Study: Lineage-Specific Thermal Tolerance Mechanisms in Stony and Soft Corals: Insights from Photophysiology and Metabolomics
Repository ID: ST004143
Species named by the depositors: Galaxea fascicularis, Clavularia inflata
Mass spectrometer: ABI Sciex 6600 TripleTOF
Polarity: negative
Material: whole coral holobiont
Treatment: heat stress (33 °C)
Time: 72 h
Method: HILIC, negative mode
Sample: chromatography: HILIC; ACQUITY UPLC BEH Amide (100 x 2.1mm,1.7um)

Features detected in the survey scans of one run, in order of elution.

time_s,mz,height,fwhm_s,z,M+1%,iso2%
21,668.994,8.6e3,4,-,-,-
21,382.943,8.6e3,3,-,-,-
21,404.966,8.1e3,3,-,-,-
21,396.907,7.9e3,3,-,-,-
21,710.971,7.4e3,3,-,-,-
21,792.975,7.4e3,3,1,60,-
21,740.906,7.4e3,4,-,-,-
21,432.994,7.2e3,3,-,-,-
21,440.954,7.1e3,2,-,-,-
21,761.009,7.0e3,3,-,-,-
21,353.992,6.9e3,3,-,-,-
21,736.913,6.6e3,4,-,-,-
21,759.007,6.5e3,3,-,-,-
21,346.474,6.1e3,3,-,-,-
21,716.966,5.9e3,3,-,-,-
21,750.929,5.0e3,3,-,-,-
21,725.049,4.7e3,3,-,-,-
21,782.890,4.7e3,3,-,-,-
21,700.948,4.7e3,3,-,-,-
21,310.100,4.4e3,3,-,-,-
21,384.444,4.4e3,3,-,-,-
21,452.477,4.3e3,3,-,-,-
21,770.930,4.2e3,3,-,-,-
21,414.392,4.2e3,3,-,-,-
21,485.184,3.8e3,3,-,-,-
21,780.896,3.7e3,3,-,-,-
21,708.938,3.7e3,3,-,-,-
21,317.028,3.6e3,3,-,-,-
21,763.007,3.4e3,3,-,-,-
22,591.140,1.6e4,3,-,-,-
22,347.046,1.5e4,3,-,-,-
22,429.265,1.3e4,5,1,27,-
22,670.987,1.1e4,4,-,-,-
22,589.144,1.0e4,3,-,-,-
22,713.066,9.6e3,3,-,-,-
22,738.909,9.2e3,3,-,-,-
22,247.099,8.1e3,3,-,-,-
22,243.032,8.0e3,3,-,-,-
22,527.150,7.8e3,3,-,-,-
22,262.120,7.5e3,3,-,-,-
